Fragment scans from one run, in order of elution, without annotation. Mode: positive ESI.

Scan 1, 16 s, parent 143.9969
Mass | int [%]
56.9654 | 3
58.0656 | 100
59.0734 | 17
84.9598 | 32
98.0602 | 2
102.9703 | 10
116.9859 | 1
120.0198 | 3
120.9808 | 7
138.9905 | 1

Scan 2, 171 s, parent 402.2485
Mass | int [%]
58.0655 | 5
59.0497 | 6
89.0598 | 7
100.1120 | 7
103.0753 | 12
236.1494 | 15
268.2307 | 5
402.2490 | 100

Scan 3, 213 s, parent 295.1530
Mass | int [%]
75.9925 | 6
81.0701 | 9
121.0645 | 7
134.0775 | 6
153.9596 | 6
227.0648 | 11
295.1508 | 100

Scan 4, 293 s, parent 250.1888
Mass | int [%]
81.0702 | 15
93.0702 | 18
94.0732 | 13
95.0857 | 15
108.0887 | 13
122.1050 | 18
136.1201 | 14
227.0597 | 17
232.1781 | 15
250.1896 | 100

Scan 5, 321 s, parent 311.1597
Mass | int [%]
62.9823 | 6
81.0701 | 11
109.0649 | 7
293.2111 | 12
301.9696 | 7
311.1595 | 100

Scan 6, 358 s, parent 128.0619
Mass | int [%]
55.0552 | 5
83.0857 | 6
85.0070 | 10
86.0600 | 10
86.9557 | 7
87.0194 | 6
91.0806 | 5
103.0310 | 6
128.0621 | 100

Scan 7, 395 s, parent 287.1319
Mass | int [%]
56.9653 | 13
269.2235 | 9
287.1316 | 100

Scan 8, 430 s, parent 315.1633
Mass | int [%]
56.9653 | 7
79.0543 | 6
187.1112 | 12
269.1920 | 7
315.1620 | 100

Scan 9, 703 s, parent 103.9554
Mass | int [%]
60.0813 | 4
62.9295 | 100
72.8147 | 2

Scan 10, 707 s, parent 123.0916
Mass | int [%]
67.0545 | 1
72.9373 | 1
82.0653 | 2
90.9477 | 1
123.0915 | 100

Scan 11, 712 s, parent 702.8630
Mass | int [%]
90.9766 | 50
127.8863 | 3
158.9641 | 52
226.9515 | 100
348.1676 | 3
362.9261 | 14

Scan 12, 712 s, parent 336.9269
Mass | int [%]
64.9778 | 100
90.9767 | 3
200.9519 | 13

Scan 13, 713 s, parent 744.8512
Mass | int [%]
64.9778 | 46
90.9767 | 9
103.0824 | 6
145.8425 | 6
151.0244 | 6
158.9630 | 6
161.8451 | 6
200.9521 | 100
336.9262 | 23
447.0990 | 6

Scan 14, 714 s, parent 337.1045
Mass | int [%]
64.9778 | 100
109.9322 | 2
176.7817 | 2
191.9646 | 1
200.9525 | 17
219.1917 | 1
337.1045 | 77

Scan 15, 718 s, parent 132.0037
Mass | int [%]
62.9295 | 18
72.9374 | 20
88.0043 | 100
89.0020 | 40
90.9032 | 20
90.9477 | 16
97.0095 | 52
98.0072 | 22
115.9640 | 17
122.0192 | 18

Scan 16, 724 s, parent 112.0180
Mass | int [%]
70.9421 | 100
88.0042 | 2
88.9524 | 73
89.0020 | 26
98.0073 | 13
106.9629 | 23

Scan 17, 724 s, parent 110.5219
Mass | int [%]
72.9373 | 4
77.9989 | 15
87.0041 | 100
88.0042 | 14
90.9476 | 4
96.0093 | 6
97.0095 | 6
108.9582 | 2

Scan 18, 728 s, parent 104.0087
Mass | int [%]
58.0656 | 2
60.9581 | 1
60.9869 | 5
62.9295 | 31
78.9972 | 15
97.0076 | 100
99.0033 | 8

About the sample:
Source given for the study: environmental samples
Acquired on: Q Exactive
Study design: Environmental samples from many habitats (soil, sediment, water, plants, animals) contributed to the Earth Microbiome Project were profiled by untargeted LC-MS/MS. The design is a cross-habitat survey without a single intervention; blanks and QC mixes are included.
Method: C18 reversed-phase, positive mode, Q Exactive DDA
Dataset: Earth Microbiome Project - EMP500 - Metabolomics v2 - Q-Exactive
